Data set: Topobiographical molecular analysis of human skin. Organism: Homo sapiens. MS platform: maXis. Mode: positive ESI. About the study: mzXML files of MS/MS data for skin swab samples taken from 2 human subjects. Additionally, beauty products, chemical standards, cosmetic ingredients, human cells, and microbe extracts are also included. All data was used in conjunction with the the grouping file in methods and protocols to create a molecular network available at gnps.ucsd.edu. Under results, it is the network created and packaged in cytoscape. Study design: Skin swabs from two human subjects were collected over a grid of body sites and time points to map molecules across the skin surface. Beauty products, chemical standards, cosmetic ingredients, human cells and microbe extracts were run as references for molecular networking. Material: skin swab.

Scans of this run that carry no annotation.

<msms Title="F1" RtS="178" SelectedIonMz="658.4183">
<peak_mz>299.190 354.203 123.034 421.422 552.196 307.198 325.935 383.743 461.091 151.082 183.066 216.126 238.090 372.021 495.116 506.810 131.057 215.133 217.063 242.008 344.105 407.991 437.242 443.195 569.320 576.664 641.725 115.088 121.104 178.009 183.101 293.144 325.178 397.109 551.290 625.224</peak_mz>
<intensity>1.00 0.96 0.89 0.89 0.89 0.86 0.86 0.86 0.86 0.82 0.82 0.82 0.82 0.82 0.82 0.82 0.79 0.79 0.79 0.79 0.79 0.79 0.79 0.79 0.79 0.79 0.79 0.75 0.75 0.75 0.75 0.75 0.75 0.75 0.75 0.75</intensity>
</msms>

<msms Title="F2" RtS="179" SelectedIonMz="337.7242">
<peak_mz>329.183 330.193 133.084 329.686 335.176 181.057 277.098 208.952 205.101 258.124 336.092 232.129 239.079 254.142 255.168 216.109 273.077 163.067 265.108 313.045 318.197 175.076 208.096 210.107 297.240 319.207 327.200 121.104 188.099 205.010 233.068 305.062 319.175 110.066 214.044 237.100</peak_mz>
<intensity>1.00 0.70 0.57 0.57 0.43 0.42 0.42 0.39 0.36 0.36 0.36 0.34 0.34 0.34 0.34 0.33 0.33 0.32 0.32 0.32 0.32 0.30 0.30 0.30 0.30 0.30 0.30 0.29 0.29 0.29 0.29 0.29 0.29 0.28 0.28 0.28</intensity>
</msms>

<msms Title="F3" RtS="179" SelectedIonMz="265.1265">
<peak_mz>205.087 173.059 217.086 190.063 115.053 235.096 206.087 203.069 128.062 117.067 145.065 127.053 207.102 209.118 174.066 223.092 235.058 247.088 249.143 147.045 219.096 175.036 159.052 187.071 233.902 201.073 103.056 102.047 214.061 133.058 146.035 148.081 157.031 191.065 224.104 91.056</peak_mz>
<intensity>1.00 0.76 0.62 0.54 0.41 0.25 0.24 0.19 0.18 0.17 0.16 0.12 0.12 0.11 0.11 0.11 0.11 0.10 0.10 0.10 0.10 0.09 0.08 0.08 0.08 0.08 0.07 0.07 0.07 0.07 0.06 0.06 0.06 0.06 0.06 0.06</intensity>
</msms>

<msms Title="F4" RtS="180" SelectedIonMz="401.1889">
<peak_mz>217.086 383.148 167.071 330.108 207.065 247.094 351.123 331.113 219.081 205.090 371.154 187.070 222.067 144.058 323.131 265.081 299.085 368.122 208.049 115.056 199.078 272.147 159.080 173.063 319.098 301.090 189.066 203.093 249.058 291.102 305.121 384.158 239.086 329.096 156.058 233.097</peak_mz>
<intensity>1.00 0.80 0.55 0.41 0.28 0.27 0.26 0.25 0.24 0.21 0.21 0.19 0.19 0.19 0.19 0.18 0.18 0.18 0.17 0.16 0.15 0.14 0.14 0.14 0.14 0.13 0.13 0.12 0.12 0.12 0.12 0.12 0.12 0.12 0.12 0.12</intensity>
</msms>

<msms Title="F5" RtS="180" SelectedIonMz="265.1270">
<peak_mz>205.087 173.059 217.085 190.062 115.054 209.117 206.089 145.064 235.095 203.070 174.062 218.090 147.045 231.143 249.147 204.073 155.059 191.068 130.041 219.102 128.058 247.087 117.068 207.091 129.053 236.102 156.057 167.104 187.073 102.047 101.058 202.009 157.027 208.102 144.060 176.038</peak_mz>
<intensity>1.00 0.95 0.51 0.35 0.26 0.25 0.16 0.15 0.11 0.10 0.10 0.10 0.10 0.10 0.10 0.08 0.07 0.07 0.07 0.07 0.07 0.06 0.06 0.06 0.06 0.05 0.05 0.05 0.05 0.04 0.04 0.04 0.04 0.04 0.04 0.04</intensity>
</msms>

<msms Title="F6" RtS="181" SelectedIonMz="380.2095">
<peak_mz>248.140 249.144 150.067 247.144 121.062 149.057 185.113 310.090 151.065 378.163 107.062 112.053 231.152 143.025 219.151 250.142 351.126 94.056 238.068 161.059 372.212 378.209 123.043 153.103 251.146 258.110 365.096 148.052 305.180 120.080 121.089 122.031 227.053 247.014 271.053 338.115</peak_mz>
<intensity>1.00 0.16 0.11 0.08 0.07 0.07 0.07 0.06 0.06 0.05 0.05 0.04 0.04 0.04 0.04 0.04 0.04 0.04 0.04 0.04 0.04 0.04 0.04 0.04 0.04 0.04 0.04 0.04 0.04 0.03 0.03 0.03 0.03 0.03 0.03 0.03</intensity>
</msms>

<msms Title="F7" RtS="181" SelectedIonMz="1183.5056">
<peak_mz>603.203 604.203 605.208 441.147 440.145 890.809 205.087 265.101 796.243 293.109 515.503 541.797 181.062 604.352 651.133 305.128 331.161 585.098 401.159 404.197 486.143 525.674 167.073 419.178 588.199 678.172 897.355 180.089 181.097 237.106 291.050 357.120 401.893 555.143 572.184 573.226</peak_mz>
<intensity>1.00 0.30 0.15 0.12 0.11 0.09 0.07 0.07 0.06 0.06 0.06 0.06 0.06 0.06 0.06 0.05 0.05 0.05 0.05 0.05 0.05 0.05 0.05 0.05 0.05 0.05 0.05 0.05 0.05 0.05 0.05 0.05 0.05 0.05 0.05 0.05</intensity>
</msms>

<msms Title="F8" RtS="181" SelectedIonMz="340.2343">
<peak_mz>133.086 177.112 199.125 163.074 221.139 155.099 243.150 338.107 102.067 124.080 309.190 265.165 318.200 175.095 178.116 146.098 296.178 134.089 195.124 244.153 181.049 212.133 222.141 199.055 239.149 327.214 247.076 156.134 209.113 266.163 318.700 291.230</peak_mz>
<intensity>1.00 0.87 0.69 0.69 0.63 0.48 0.42 0.30 0.28 0.24 0.22 0.18 0.17 0.17 0.15 0.14 0.13 0.11 0.11 0.11 0.10 0.10 0.10 0.09 0.08 0.08 0.08 0.08 0.08 0.07 0.07 0.06</intensity>
</msms>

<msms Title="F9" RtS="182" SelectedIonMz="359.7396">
<peak_mz>351.199 163.075 340.208 351.702 348.723 340.711 133.086 349.220 352.204 188.101 232.129 105.034 210.114 254.141 276.157 177.111 341.212 349.726 144.076 329.177 357.229 221.141 343.149 164.079 189.107 307.191 171.098 199.183 106.036 251.082 155.101 233.070 227.177 264.121 277.093 283.692</peak_mz>
<intensity>1.00 0.56 0.34 0.27 0.26 0.19 0.18 0.14 0.13 0.11 0.10 0.10 0.09 0.09 0.08 0.08 0.07 0.06 0.06 0.06 0.06 0.06 0.06 0.05 0.05 0.05 0.05 0.05 0.05 0.05 0.04 0.04 0.04 0.04 0.04 0.04</intensity>
</msms>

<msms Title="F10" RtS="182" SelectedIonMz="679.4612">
<peak_mz>337.104 365.135 177.110 133.086 265.161 441.268 635.389 266.167 221.139 366.142 442.263 397.243 586.696 117.091 353.208 175.096 283.173 672.746 490.105 131.070 335.146 161.117 173.088 222.138 309.190 354.221 186.016 299.118 458.286 159.102 178.112 378.217 529.344 530.339 600.327 637.392</peak_mz>
<intensity>1.00 0.88 0.74 0.46 0.33 0.26 0.23 0.22 0.21 0.19 0.19 0.19 0.19 0.18 0.18 0.17 0.17 0.16 0.15 0.15 0.15 0.14 0.14 0.14 0.14 0.14 0.14 0.14 0.14 0.13 0.13 0.13 0.13 0.13 0.13 0.13</intensity>
</msms>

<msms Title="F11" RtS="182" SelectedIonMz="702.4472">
<peak_mz>513.231 698.434 513.138 245.069 117.072 682.419 515.226 417.179 325.133 606.060 245.158 365.136 610.228 699.449 97.063 208.125 251.065 274.146 287.172 612.765 115.065 126.057 385.135 632.291 681.413 205.041 217.071 225.079 225.130 243.151 263.077 305.166 351.204 358.256 416.173 592.538</peak_mz>
<intensity>1.00 0.64 0.49 0.45 0.44 0.42 0.41 0.40 0.36 0.35 0.33 0.33 0.33 0.33 0.31 0.31 0.31 0.31 0.31 0.31 0.29 0.29 0.29 0.29 0.29 0.28 0.28 0.28 0.28 0.28 0.28 0.28 0.28 0.28 0.28 0.28</intensity>
</msms>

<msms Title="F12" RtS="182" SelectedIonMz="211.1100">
<peak_mz>137.096 151.112 105.033 149.060 193.153 153.092 131.080 99.046 171.040 119.081 124.990 131.050 133.101 167.072 191.119 109.103 124.051 175.155 195.104 121.062 124.082 140.113 147.119 154.860 169.116 201.047 122.070 149.134 194.215 98.102 115.042 122.106 141.086 150.060 165.089 177.054</peak_mz>
<intensity>1.00 0.70 0.67 0.67 0.63 0.61 0.48 0.46 0.46 0.44 0.43 0.43 0.43 0.43 0.43 0.41 0.41 0.41 0.41 0.39 0.39 0.39 0.39 0.39 0.39 0.39 0.37 0.37 0.37 0.35 0.35 0.35 0.35 0.35 0.35 0.35</intensity>
</msms>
